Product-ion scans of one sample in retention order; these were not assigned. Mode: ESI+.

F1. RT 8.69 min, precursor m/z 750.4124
strong (>30%): 709.3763 710.3837 711.3760
medium (5-30%): 158.9669 233.1799 292.0188 343.1370 385.2534 431.2896 447.1940 521.2294 553.3395 587.9962 686.4147 693.3560 694.3409 695.3335 696.3664 712.3680 746.1841 747.5244 748.1015

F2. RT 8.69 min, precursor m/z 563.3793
strong (>30%): 563.3757
medium (5-30%): 55.9438 107.0876 122.1091 133.0984 158.9694 159.1049 170.0988 197.1391 215.0587 229.1612 357.1469 407.3721 428.1210 451.2394 461.2637 520.3619 520.4572 544.5681 553.8875 561.3784 561.8508

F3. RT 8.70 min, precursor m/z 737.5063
strong (>30%): 737.5046
medium (5-30%): 107.9710 147.0654 198.1016 225.0880 226.9528 265.9563 331.2269 400.9901 443.2087 568.3183 605.4890 608.4310 623.3972 654.9698 655.4130 679.4658 701.4308 705.9020 711.4600 734.5124 735.4788

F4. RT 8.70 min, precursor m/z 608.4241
strong (>30%): 123.1141 149.0430 184.8899 221.0806 222.0822 239.0852 242.1513 249.0004 268.0280 268.9975 270.9849 281.0512 285.0128 299.0620 344.9586 355.0728 400.9879 401.9872 402.9774 525.8428 599.8702 606.0476

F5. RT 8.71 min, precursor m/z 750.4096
strong (>30%): 709.3820 711.3760
medium (5-30%): 102.0929 161.1178 164.1503 237.1078 273.1747 369.2043 415.2595 487.1741 518.3301 521.2269 642.4391 646.3699 679.4453 693.3433 694.3544 695.3471 709.8685 710.3757 710.4785 712.3832

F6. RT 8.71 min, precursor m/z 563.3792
strong (>30%): 561.3825 561.4177 563.3762
medium (5-30%): 101.0579 108.0806 122.0915 135.1267 139.0932 163.0734 163.1497 228.1320 250.0001 281.3002 289.1555 302.2180 396.1822 525.3865 529.3766 547.7452 554.3234 560.4949 561.3369

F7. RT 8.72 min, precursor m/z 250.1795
strong (>30%): 163.0861 179.8949 196.1122 217.0804 220.1113 222.1248 235.1169 248.1437 248.2403
medium (5-30%): 106.0603 120.0810 163.1370 179.0656 187.1447 188.8886 189.1540 197.1085 229.0378

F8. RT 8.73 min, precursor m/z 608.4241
strong (>30%): 608.4196
medium (5-30%): 149.0445 221.0847 239.0937 266.9970 281.0507 285.0092 299.0541 355.0717 356.0744 400.9821
weak (<5%): 147.0660 191.2100 225.0368 240.0933 286.0079 300.0615 419.0005 531.3068 605.3884 605.4291 606.4045

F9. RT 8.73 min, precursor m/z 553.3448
strong (>30%): 497.2776 498.2797
medium (5-30%): 114.0881 231.1604 309.9659 369.2117 402.8380 413.9914 441.2148 442.2099 497.3943 511.3714 516.2935 550.6238 551.3716 551.4726 551.6422
weak (<5%): 174.0911 259.1136 281.0501 298.3428 497.7806

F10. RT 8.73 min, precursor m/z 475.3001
strong (>30%): 201.0965 202.1280 251.0471 251.1376 307.1117 314.2591 363.1656 367.2874 473.3438 473.3770
medium (5-30%): 119.0865 121.0996 132.0833 153.0626 184.8952 244.2404 252.2776 258.0894 286.2255 293.1972 303.1463 343.3365

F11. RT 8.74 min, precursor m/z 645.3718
strong (>30%): 535.3323 608.4161
medium (5-30%): 135.9053 234.8669 291.1152 304.1243 310.2007 363.1667 418.2503 442.3172 479.2704 529.4366 532.3900 536.3379 591.3917 603.3906 609.4099 625.4271 642.9213 643.4182 643.5060 645.3633

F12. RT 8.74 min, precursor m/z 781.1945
strong (>30%): 122.0957 281.0553 299.0586 355.0643 779.5394 781.1846
medium (5-30%): 111.1019 134.0947 136.1119 219.1558 279.3377 281.0802 285.0097 342.0155 356.0688 418.0305 422.2856 449.2846 457.2167 608.8884 614.3471 699.5452

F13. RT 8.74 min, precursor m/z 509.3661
strong (>30%): 66.0258 93.0691 95.0864 119.0778 122.0982 144.9420 150.0591 161.1325 214.1085 258.2269 277.1698 287.1354 321.3195 352.1623 381.6838 385.3398 459.4067 491.4465 506.3401 507.3291 507.3898 509.3711

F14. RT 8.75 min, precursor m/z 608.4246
strong (>30%): 608.4199
medium (5-30%): 285.0096
weak (<5%): 149.0430 167.0508 221.0841 225.0435 239.0945 265.0195 266.9994 281.0492 286.0128 287.0058 299.0603 327.9535 355.0693 357.0712 400.9820 402.9721 418.9962 605.4268 606.3915 606.4131

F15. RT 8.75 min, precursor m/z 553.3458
strong (>30%): 497.2776 498.2892 550.6236 551.3553
medium (5-30%): 116.9890 123.1142 133.1170 142.0572 187.1422 188.0773 204.1450 229.1857 298.3075 299.3466 311.2990 329.1696 441.2160 446.8791 483.3661 520.4990 549.3448 551.6221

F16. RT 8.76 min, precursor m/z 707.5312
strong (>30%): 122.0959 474.3117 669.4359
medium (5-30%): 69.0600 107.0735 121.8521 123.0997 180.0847 236.9917 306.1143 307.1054 418.2549 475.3064 530.3743 531.3605 571.3981 586.4500 647.4236 670.4509 681.4659 705.4801 705.9244

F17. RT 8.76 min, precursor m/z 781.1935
strong (>30%): 781.1854
medium (5-30%): 122.0989 189.0338 195.0926 225.0137 267.9987 281.0507 281.9385 299.0642 301.0628 341.0209 342.0190 344.0156 356.8467 357.0587 474.2935 514.5225 694.0002 727.3585 750.1682 779.2458 779.5276

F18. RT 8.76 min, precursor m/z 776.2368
strong (>30%): 149.0436 219.1724 223.0620 225.0411 285.0045 299.0611 341.0159 355.0692 356.0702 359.0193 773.5820
medium (5-30%): 147.0690 193.1663 207.0260 265.9632 281.0520 300.0570 357.0675 371.0963 373.0833 429.0932 774.5842

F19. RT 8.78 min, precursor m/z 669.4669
strong (>30%): 669.4646
weak (<5%): 77.9532 115.0723 115.1138 129.9903 157.0980 173.1679 250.2458 283.2666 296.9064 370.2587 376.1976 444.2488 474.3267 574.5276 594.8602 614.3815 649.1816 665.1371 665.6953 667.3345 667.4700

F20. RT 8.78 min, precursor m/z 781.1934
strong (>30%): 781.1851
medium (5-30%): 115.0723 150.0981 151.0453 194.1938 208.0334 223.0659 267.0039 268.9916 281.0479 283.0455 285.0092 299.0587 300.0571 301.0706 355.0683 356.0966 357.0692 361.0267 371.0987 431.0834 779.5137

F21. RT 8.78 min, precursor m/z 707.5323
strong (>30%): 122.0964 474.3122
medium (5-30%): 107.0709 123.0978 245.1151 306.1258 353.7813 362.1882 380.2631 418.2514 418.9180 419.2564 475.3195 530.3822 531.3710 586.4323 587.4398 705.4771
weak (<5%): 71.0942 104.0307 532.4234 654.0234

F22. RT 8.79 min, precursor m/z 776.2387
strong (>30%): 219.1737 223.0602 299.0605 300.0627 355.0710 356.0691 359.0249 773.5822 774.5861
medium (5-30%): 207.0289 221.0886 225.0429 266.9968 281.0507 282.0489 285.0056 286.0100 297.0844 341.0136 357.0666 360.0322 429.0837

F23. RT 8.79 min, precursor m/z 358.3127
strong (>30%): 342.2772 358.3096
medium (5-30%): 116.8878 152.0576 184.1078 188.1154 197.0918 202.1215 216.1383 230.1601 235.0499 245.1818 246.1922 254.1524 259.1776 293.6880 315.2618 327.2439 328.2605 341.7798 343.2853 344.2923

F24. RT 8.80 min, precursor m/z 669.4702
strong (>30%): 669.4623
weak (<5%): 103.0100 115.1119 117.0925 157.1029 212.1383 229.0950 231.1989 283.0420 312.1805 313.2012 331.2096 333.2076 371.2418 389.2405 510.1518 517.6777 564.3824 661.4651 666.7680 667.4491 667.7755

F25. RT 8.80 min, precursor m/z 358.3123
strong (>30%): 342.2780 358.3119
medium (5-30%): 106.0644 172.1139 198.1353 213.1861 227.1801 231.1783 232.1538 238.8394 239.0210 244.1714 245.1741 250.2298 256.1583 258.1870 286.2117 289.1216 291.1658 297.3282 329.1438 343.2893

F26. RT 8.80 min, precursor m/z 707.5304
strong (>30%): 122.0974
medium (5-30%): 83.9092 107.0740 118.8606 123.0960 221.9666 226.1104 243.9603 362.1843 363.1904 418.2480 473.3232 474.3029 475.3081 497.2873 530.3771 531.3848 586.4377 606.3954 625.3867 669.9690 705.4825

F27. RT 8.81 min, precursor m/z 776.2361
strong (>30%): 149.0459 219.1721 223.0651 266.9996 285.0046 355.0665 356.0755 357.0706 359.0293 773.5815 774.5905
medium (5-30%): 147.0630 194.0578 220.1786 255.2322 281.0537 299.0594 341.0168 342.0256 429.0966 454.2867 746.1407

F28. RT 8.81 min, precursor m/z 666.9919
strong (>30%): 117.0899 152.1213 173.1550 189.0555 355.7867 371.2314 384.0395 384.1346 401.3369 428.3147 457.8718 475.3128 495.2607 586.4384 590.8955 612.4092 632.9149 642.7568 654.0534 661.5930 664.4496 664.9083

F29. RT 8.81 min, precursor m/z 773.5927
strong (>30%): 203.1404 219.1747 220.1762 266.9983 355.0674 608.3918 773.5843
medium (5-30%): 116.9501 126.9776 159.1125 161.9139 167.0598 281.0569 285.0042 297.0811 341.0115 429.0877 497.2917 509.3224 535.3464 548.3135 771.4886

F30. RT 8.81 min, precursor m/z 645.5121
strong (>30%): 608.4128
medium (5-30%): 129.0855 138.9922 150.1613 202.9946 223.9964 291.1285 300.7665 362.0875 390.1835 418.2865 500.7686 535.3152 561.3933 579.5377 589.3870 603.4039 609.4084 625.4265 642.4257 642.4549 643.7563

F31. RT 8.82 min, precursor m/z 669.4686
strong (>30%): 669.4656
weak (<5%): 115.1052 133.0893 174.1626 228.1502 231.2009 255.1592 315.1699 338.7713 372.2429 393.2090 429.2710 445.2394 449.3139 535.5678 561.7145 643.4337 661.8793 667.5348 667.7769

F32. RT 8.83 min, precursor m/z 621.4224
strong (>30%): 621.4148
medium (5-30%): 158.9695 169.0881 197.1197 301.2743 311.3057 335.0670 495.3012 511.2584 512.2627 539.9663 548.1787 567.3276 580.2852 581.7153 582.9017 603.4184 603.9087 604.3984 619.3817 619.4442 619.8844

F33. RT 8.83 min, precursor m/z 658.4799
strong (>30%): 173.1566 175.1358 226.9523 429.2698 613.3065 623.8848 640.9219 655.1639 656.4559
medium (5-30%): 98.9443 132.9814 159.1478 265.9695 271.1489 313.2014 371.2545 391.1987 551.3053 586.4302 604.4566 616.4354 655.4416

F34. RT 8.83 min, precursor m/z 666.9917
strong (>30%): 115.1111 120.0811 138.0928 154.0940 158.9620 173.1513 174.1094 226.9509 231.1815 233.1801 256.9586 377.3333 429.3330 486.3239 540.8454 580.4487 620.0826 635.5970 660.9947 663.4544 664.9224 665.4227

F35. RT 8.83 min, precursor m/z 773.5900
strong (>30%): 163.1105 219.1745 773.5856
medium (5-30%): 129.9895 215.0093 240.8184 245.1400 248.1161 285.0078 303.1912 329.1476 469.3914 490.7979 493.3409 509.3478 567.2375 567.2755 662.4180 694.0316 694.6422 715.9695 770.1657

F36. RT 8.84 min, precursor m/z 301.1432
strong (>30%): 91.0551 142.0666 145.1050 171.0972 172.1166 176.0926 183.0991 185.1164 197.8133 198.1326 212.2369 224.1604 226.1464 229.1343 240.0623 241.1799 242.1545 255.1656 256.1617 265.1813 299.1914 299.3532

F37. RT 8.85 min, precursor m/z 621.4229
strong (>30%): 621.4158
medium (5-30%): 126.0666 136.1212 147.1163 157.1705 164.1403 164.9394 242.9699 310.1902 315.0676 333.0641 340.3531 395.2483 456.2129 474.3159 578.3507 582.4215 603.3735 617.5579 618.4512 619.4094 619.6717

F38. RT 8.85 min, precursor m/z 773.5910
strong (>30%): 219.1756 220.1780 455.2888
medium (5-30%): 141.0863 158.1151 159.8844 163.1145 196.9718 239.1259 242.0741 305.1886 343.2960 417.0383 440.2811 563.2914 669.4599 683.9567 705.7972 708.9681 731.5135 759.4276 771.4587

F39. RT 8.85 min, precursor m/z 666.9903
strong (>30%): 65.0831 115.1086 173.1498 174.1699 231.1919 247.2293 271.1523 283.2600 369.2812 417.2496 501.3528 506.3609 530.3714 531.4032 588.5618 598.3947 627.5195 629.9599 663.9457 665.4655

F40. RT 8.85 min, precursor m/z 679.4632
strong (>30%): 677.4495 679.4605
medium (5-30%): 129.9850 132.9861 184.8756 233.9041 249.7172 291.1424 292.1349 333.8369 340.7563 344.8651 385.1914 439.1751 487.3210 551.3494 595.8705 628.5320 663.4330 676.4680 676.9478 677.9476

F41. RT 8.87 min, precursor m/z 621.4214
strong (>30%): 621.4158
medium (5-30%): 164.1430 181.1038 210.0801 213.0064 218.1760 224.9362 240.9612 311.2842 313.0750 341.3741 371.2424 409.1583 409.1989 438.1834 497.2839 515.4581 566.3286 596.3765 618.5481 619.3927 619.4790

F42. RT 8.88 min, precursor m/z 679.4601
strong (>30%): 677.4628 679.4559
medium (5-30%): 121.0625 130.0918 132.9931 153.1297 158.9698 249.0480 312.2937 320.8527 322.8093 349.2591 400.1345 447.3970 538.4142 542.4581 551.3152 607.4022 658.4294 676.7672 677.1141 677.7046

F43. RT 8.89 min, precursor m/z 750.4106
strong (>30%): 709.3788 710.3813 711.3781
medium (5-30%): 250.1736 331.1478 441.0291 631.4238 632.4254 653.3203 656.3283 679.3322 693.3565 695.3515 699.4896 709.5284 710.6219 712.3854
weak (<5%): 527.3233 580.0178 639.2680 694.3537 748.4162

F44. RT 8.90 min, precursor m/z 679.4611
strong (>30%): 677.4374 679.4541
medium (5-30%): 120.0580 149.0977 156.0149 167.0559 261.9214 382.2714 391.1912 409.2591 551.3199 558.6625 589.3542 598.3901 611.3567 636.3756 649.5728 666.2044 672.9459 677.1034 677.4747 677.7924

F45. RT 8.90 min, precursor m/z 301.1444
strong (>30%): 91.0598 155.0741 171.1051 172.1089 184.1184 185.1274 186.2367 196.1060 197.1227 198.1315 204.1677 210.1287 212.1503 213.1022 224.1040 224.1487 253.1003 254.1875 255.1785 259.1714 298.2113 299.2166

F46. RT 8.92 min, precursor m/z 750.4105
strong (>30%): 709.3788 710.3852 711.3801 712.3879
medium (5-30%): 269.1013 331.1357 387.1992 489.1870 537.3922 632.4210 637.2825 653.3167 655.3120 693.3447 694.3487 695.3421 696.3690
weak (<5%): 562.4697 570.3279 631.4311 638.2765 713.4032

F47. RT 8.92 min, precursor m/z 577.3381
strong (>30%): 240.9590 242.9639 577.3383
medium (5-30%): 110.0157 168.9342 170.9478 177.1348 178.9383 184.8810 186.9465 207.1990 222.9535 223.9520 223.9729 241.9600 324.2338 366.2735 375.2063 409.1591 536.3870 558.4129 575.3773

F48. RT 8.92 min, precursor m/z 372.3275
strong (>30%): 372.3246
medium (5-30%): 100.0700 113.9669 177.1215 188.1045 191.0202 198.1215 214.1435 230.1493 244.1769 245.1844 246.1446 246.1925 255.1848 284.7425 332.8412 342.2782 354.2827 356.2923 357.3009 358.3181 370.3043

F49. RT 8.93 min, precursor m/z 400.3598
strong (>30%): 400.3590
medium (5-30%): 54.0238 106.0481 107.0816 129.9884 147.0777 202.1308 230.1477 244.1720 246.1821 258.1853 298.2112 328.1483 340.1356 358.2089 370.1576 370.3096 384.3223 385.3333 386.3172 397.3997 398.3168

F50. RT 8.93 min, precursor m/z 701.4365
strong (>30%): 589.2988 590.3108 629.3304 644.3619 645.3668 646.3688 699.5142
medium (5-30%): 145.0691 162.1345 226.9462 439.1948 502.3203 537.4120 540.8410 583.8970 589.1945 610.4020 660.4373 662.4439 670.4593 698.9868 699.4734

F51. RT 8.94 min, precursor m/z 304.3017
strong (>30%): 212.2374 304.3048
medium (5-30%): 67.9086 91.0579 158.0986 174.0438 174.0910 176.1454 177.9993 179.0150 213.2386 216.8723 216.9505 246.2163 258.2173 266.0961 273.1452 286.3534 287.2230 288.1885 302.1755 302.2528

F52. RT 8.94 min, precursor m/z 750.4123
strong (>30%): 709.3788 710.3843 711.3779 712.3857
medium (5-30%): 388.2112 537.3884 653.3176 693.3454 694.3574 695.3528 696.3499 726.5048
weak (<5%): 147.1162 219.0880 238.0406 333.0625 400.3650 484.0618 487.1944 521.2678 656.3134 713.3669

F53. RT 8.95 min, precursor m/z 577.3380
strong (>30%): 240.9574 242.9583 409.1481
medium (5-30%): 106.0173 108.9190 122.0982 168.9378 186.9501 188.9474 193.0832 196.9494 236.9946 241.9588 345.7451 411.1451 530.8159 533.2949 535.4435 539.4098 574.3273 574.4230 575.3881

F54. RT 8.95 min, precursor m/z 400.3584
strong (>30%): 400.3577
medium (5-30%): 131.1608 161.1299 167.9745 194.0801 213.1485 230.1478 235.1476 245.1837 246.1882 259.3186 267.2011 283.8766 309.2303 311.3128 328.2023 344.2849 352.3004 380.3123 384.3177 386.3430 397.4228

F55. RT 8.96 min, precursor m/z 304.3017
strong (>30%): 72.0878 91.0579 104.9748 116.0522 144.9779 159.1176 179.0950 190.1628 203.1762 204.1875 212.2352 213.2397 226.0238 249.1262 261.1422 262.1306 273.1024 275.1595 293.0880 302.0383 302.1905 304.3035

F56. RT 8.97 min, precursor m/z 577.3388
strong (>30%): 240.9583 242.9557 409.1432
medium (5-30%): 81.0068 137.1378 142.9433 164.1478 168.9374 170.9306 170.9469 186.9559 205.0871 222.9477 224.9445 269.1567 411.1437 413.1453 508.3557 535.3790 575.3991 575.4925 577.3378

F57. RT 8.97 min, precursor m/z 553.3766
strong (>30%): 107.0877 122.0938 147.0897 154.9377 236.7985 255.2387 298.3400 313.1781 483.3876 550.6201 551.3586 551.4111 551.4457 551.4923 551.6276
medium (5-30%): 159.1026 163.1447 320.1966 371.2150 499.4559 511.3999 521.4980

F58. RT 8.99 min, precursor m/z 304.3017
strong (>30%): 91.0564 212.2390
medium (5-30%): 92.9885 132.1016 142.1758 150.0908 158.0950 160.1210 167.9822 175.8866 185.1165 185.9650 213.2421 216.9515 219.0796 232.1085 248.2348 259.1424 288.1446 290.1617 302.1802 302.2632

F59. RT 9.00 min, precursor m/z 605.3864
strong (>30%): 537.3909 538.3961
medium (5-30%): 68.0514 94.0625 139.0346 147.0993 211.0904 249.1136 285.0011 314.7991 467.3498 485.5255 493.2438 502.4808 518.3667 539.4042 549.3165 565.4387 567.4678 603.4080 603.4209 605.3926

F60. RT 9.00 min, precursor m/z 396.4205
strong (>30%): 340.3538 396.4192
medium (5-30%): 68.0498 109.0991 121.0886 128.1084 128.1377 130.1592 136.0794 138.1232 139.0628 176.1428 185.1192 210.1286 214.1463 219.1823 225.1061 284.2960 341.3442 371.1921 394.1963 394.3228

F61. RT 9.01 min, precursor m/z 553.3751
strong (>30%): 193.1938 298.2488 313.1840 550.6288 551.3478 551.6343
medium (5-30%): 106.0604 122.0674 135.1152 148.1149 151.1460 161.1299 180.9509 186.1387 255.2260 277.1730 311.3127 408.3372 409.3553 512.4059 536.5263 538.4966

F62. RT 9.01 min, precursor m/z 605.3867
strong (>30%): 537.3904 538.3936 603.4033
medium (5-30%): 128.0611 144.0711 162.1040 177.1082 187.0767 383.2055 405.7712 418.2502 438.3869 490.3086 499.1490 512.3573 519.7451 539.3931 550.8283 563.4333 602.4520 603.5077 603.8353

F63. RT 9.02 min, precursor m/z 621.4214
strong (>30%): 168.9395 240.9590 242.9546 409.1418 410.1421 411.1450 577.3301 578.3380 579.3336 621.4180
medium (5-30%): 122.0908 178.9406 224.9489 232.9947 241.9613 412.1429 500.3860 537.4006 553.6397 577.4365 580.3363 580.4680

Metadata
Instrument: maXis
Dose: 10 µM
Run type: standard
Extract: methanol
Title: NIH Pharmacologically Active Library
MassIVE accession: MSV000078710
